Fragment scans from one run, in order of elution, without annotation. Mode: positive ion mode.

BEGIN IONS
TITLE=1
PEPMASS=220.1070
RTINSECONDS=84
86.0773 45
91.0379 8
103.0363 57
110.0549 22
112.0713 18
120.0642 100
124.0602 10
130.0510 15
132.0308 29
156.0612 11
157.0633 14
158.0495 33
159.0506 9
176.0680 8
END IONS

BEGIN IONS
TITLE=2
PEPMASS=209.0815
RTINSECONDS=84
84.0255 58
84.0617 100
84.9401 21
86.0782 17
110.0542 22
112.0288 21
120.0655 31
125.0546 15
126.0542 20
129.0875 20
136.9168 26
144.0687 16
154.0627 27
158.0045 15
END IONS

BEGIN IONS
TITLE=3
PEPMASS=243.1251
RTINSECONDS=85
84.0244 26
84.0615 78
85.0209 34
86.0780 43
112.0591 35
113.0197 18
113.0902 57
129.0867 24
132.0860 20
141.0878 100
152.1293 49
169.0831 14
197.1543 56
225.1485 81
END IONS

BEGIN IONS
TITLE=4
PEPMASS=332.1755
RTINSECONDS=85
84.0253 9
84.0621 21
86.0776 100
87.0811 7
90.0358 22
102.0376 14
110.0532 8
122.0461 10
155.0679 9
183.1362 5
201.0757 48
202.0782 5
215.1282 23
219.0871 5
END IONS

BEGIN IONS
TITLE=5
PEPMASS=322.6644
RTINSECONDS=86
84.0627 18
86.0411 71
86.0776 77
115.0715 29
127.0689 20
129.0871 27
143.0682 38
143.1030 100
158.0789 20
171.0626 23
173.1157 15
175.1079 42
238.1105 16
269.1143 32
END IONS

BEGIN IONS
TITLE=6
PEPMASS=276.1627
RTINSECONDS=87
84.0611 58
86.0766 16
91.0353 90
110.0552 18
120.0644 100
130.0490 16
175.0739 61
186.1145 35
203.0702 18
214.1137 16
231.1365 42
259.1348 77
260.1392 19
276.1592 18
END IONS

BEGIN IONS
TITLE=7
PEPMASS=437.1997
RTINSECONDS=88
84.0613 4
86.0761 6
110.0560 7
116.0527 5
127.0737 6
129.0868 5
136.0605 93
137.0664 8
203.0910 100
204.0938 5
207.1022 19
257.1233 8
280.1097 5
405.1652 6
END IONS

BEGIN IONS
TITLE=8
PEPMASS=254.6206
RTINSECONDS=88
84.0233 21
84.0617 43
86.0766 60
101.0917 17
105.0505 20
110.0534 100
120.0628 16
129.0864 17
130.0495 17
156.0698 22
167.0730 17
185.0937 25
209.1134 20
227.1042 18
END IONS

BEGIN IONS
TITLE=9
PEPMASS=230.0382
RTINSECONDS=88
84.0257 38
84.0618 23
85.0095 54
86.0126 14
86.0788 19
110.0541 63
126.0392 68
156.0332 21
157.0167 18
181.0851 15
182.0877 18
184.0296 100
215.0156 22
230.0398 32
END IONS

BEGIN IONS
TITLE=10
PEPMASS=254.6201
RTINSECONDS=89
84.0252 65
84.0622 26
86.0770 20
98.0435 7
110.0546 100
115.0670 11
120.0660 18
129.0880 19
156.0626 9
181.0880 8
195.1016 16
210.1130 8
227.1026 26
245.1339 8
END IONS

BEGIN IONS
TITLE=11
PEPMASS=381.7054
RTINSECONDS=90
84.0242 9
84.0622 7
110.0536 7
129.0864 25
136.0605 100
147.0279 8
156.0608 8
181.0837 11
215.1291 23
216.1296 8
239.1416 13
240.1265 9
297.1359 9
298.1397 7
END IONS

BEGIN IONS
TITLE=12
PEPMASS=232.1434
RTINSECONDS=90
84.0627 10
85.0094 100
86.0772 23
110.0542 15
112.0718 9
126.0370 20
146.0111 19
156.0614 13
170.0481 13
173.0668 30
184.0293 31
186.0305 12
230.0367 8
232.1440 25
END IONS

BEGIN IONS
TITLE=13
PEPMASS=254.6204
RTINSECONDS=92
83.0404 4
84.0249 39
84.0626 14
86.0774 13
110.0547 100
111.0588 7
143.1017 11
166.0479 6
181.0823 5
185.0923 5
209.0919 9
227.1029 27
228.1024 6
245.1305 6
END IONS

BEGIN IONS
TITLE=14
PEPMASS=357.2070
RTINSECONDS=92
84.0616 35
86.0411 21
86.0774 100
129.0860 40
130.0358 27
130.0889 13
143.1020 10
147.0621 19
148.0467 21
175.1063 9
185.1503 18
187.0977 14
189.0757 10
244.1200 28
END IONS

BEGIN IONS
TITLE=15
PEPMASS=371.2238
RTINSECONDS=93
84.0257 37
84.0621 62
86.0780 45
104.0312 18
110.0543 34
115.0703 21
129.0495 22
129.0865 66
130.0704 100
147.0978 47
155.0673 18
197.1170 79
220.0982 18
371.2233 68
END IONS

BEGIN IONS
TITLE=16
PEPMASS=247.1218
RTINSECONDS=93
84.0248 15
84.0619 31
86.0773 100
110.0125 9
110.0543 10
116.0538 50
117.0561 11
120.0644 11
132.0858 31
143.1018 12
166.0725 14
181.0831 12
182.0660 10
201.1120 11
END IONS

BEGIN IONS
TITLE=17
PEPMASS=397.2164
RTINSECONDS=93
86.0775 22
110.0544 100
120.0656 16
128.0807 13
129.0869 15
136.0629 21
143.1028 16
155.0696 15
156.0725 16
182.0687 12
227.1041 27
233.1418 16
267.1238 13
269.1153 13
END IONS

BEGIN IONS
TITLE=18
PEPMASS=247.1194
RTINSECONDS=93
84.0614 6
86.0774 100
110.0533 5
116.0524 13
120.0646 14
129.0866 7
130.0689 10
131.0727 5
132.0863 25
143.1013 6
182.0921 5
184.1030 6
201.1099 14
213.0084 5
END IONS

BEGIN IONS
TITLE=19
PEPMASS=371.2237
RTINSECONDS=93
84.0616 71
86.0783 48
97.0095 18
110.0567 27
116.0572 17
129.0465 27
129.0857 38
130.0706 62
147.0985 49
151.0748 18
155.0689 36
197.1151 100
215.0042 17
371.2190 20
END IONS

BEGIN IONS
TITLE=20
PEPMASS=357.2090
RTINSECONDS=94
84.0627 22
86.0781 100
110.0546 20
129.0860 30
147.0633 36
148.0471 34
169.0486 10
183.1353 17
185.1533 39
187.0954 12
244.1226 51
245.1295 8
258.1392 8
309.0724 9
END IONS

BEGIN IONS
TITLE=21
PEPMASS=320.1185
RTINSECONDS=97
84.0620 32
86.0785 44
87.0366 23
102.0370 32
110.0527 67
116.0549 44
130.0501 37
132.0613 22
143.1047 27
144.0675 32
159.0769 100
161.0832 22
170.0450 30
173.1161 20
END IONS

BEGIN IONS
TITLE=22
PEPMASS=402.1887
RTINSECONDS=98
84.0614 100
86.0771 16
102.0371 31
130.0351 29
148.0466 62
169.1196 26
175.1089 16
185.0816 21
211.1052 18
217.0763 21
235.0838 44
355.1558 32
356.1394 45
373.1656 37
END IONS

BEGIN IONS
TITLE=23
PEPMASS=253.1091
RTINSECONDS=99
84.0254 5
84.0613 12
86.0767 3
103.0376 8
107.0322 2
110.0546 13
120.0644 100
121.0691 12
131.0339 3
162.0801 4
166.0734 17
167.0711 2
195.1022 3
207.0988 3
END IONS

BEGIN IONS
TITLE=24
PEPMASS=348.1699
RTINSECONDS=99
84.0252 84
84.0614 38
86.0404 30
86.0759 47
110.0544 100
111.0594 35
115.0706 46
120.0650 47
130.0341 32
234.0902 36
252.1000 87
267.1267 30
303.1164 43
339.1348 61
END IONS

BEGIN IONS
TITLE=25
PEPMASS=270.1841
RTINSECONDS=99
84.0610 12
86.0775 12
98.0435 35
110.0557 8
112.0701 8
129.0857 9
138.1118 9
166.1113 9
183.1363 50
184.1406 9
211.1327 100
225.1636 7
253.1527 10
270.1852 41
END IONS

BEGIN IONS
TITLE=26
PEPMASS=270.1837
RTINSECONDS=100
84.0622 27
86.0774 19
98.0417 48
99.0437 13
129.0862 12
136.0513 10
138.1116 19
166.1081 21
183.1368 78
211.1327 100
212.1361 9
225.1614 9
253.1541 10
270.1819 23
END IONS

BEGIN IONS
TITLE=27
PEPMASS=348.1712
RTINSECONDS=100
86.0391 18
86.0783 100
110.0548 90
120.0621 24
127.0678 18
129.0868 47
130.0320 24
147.0614 48
207.0796 19
227.0909 22
252.0981 62
291.1099 30
321.1277 31
339.1336 51
END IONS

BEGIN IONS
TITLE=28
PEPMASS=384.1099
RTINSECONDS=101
84.0242 9
102.0362 8
110.0551 8
120.0654 8
129.0866 22
136.0607 71
137.0625 7
162.0638 19
188.0479 12
192.0395 11
206.0581 8
215.1269 19
234.0537 10
252.0640 100
END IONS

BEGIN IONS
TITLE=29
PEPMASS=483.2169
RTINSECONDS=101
84.0608 17
86.0770 39
116.0589 18
131.1015 35
143.0653 17
148.0461 15
187.0967 21
227.1143 14
241.0240 16
245.0738 17
245.1041 100
323.0935 15
332.1335 19
354.1259 24
END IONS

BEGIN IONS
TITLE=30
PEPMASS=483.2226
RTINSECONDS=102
84.0634 18
86.0771 29
129.0874 24
130.0343 21
131.1019 27
169.0822 19
187.0970 17
197.1164 21
201.1098 18
225.1101 17
227.0576 18
240.1219 16
245.1047 100
332.1429 30
END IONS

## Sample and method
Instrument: maXis
Sample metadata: strain: Lactobacillus gasseri EX336960VC01; run type: medium control; method: polar C18 reverse phase, positive ESI, maXis Q-ToF; time: 72 h anaerobic incubation; extract: methanol; medium: reinforced clostridial medium with bile salts
Study: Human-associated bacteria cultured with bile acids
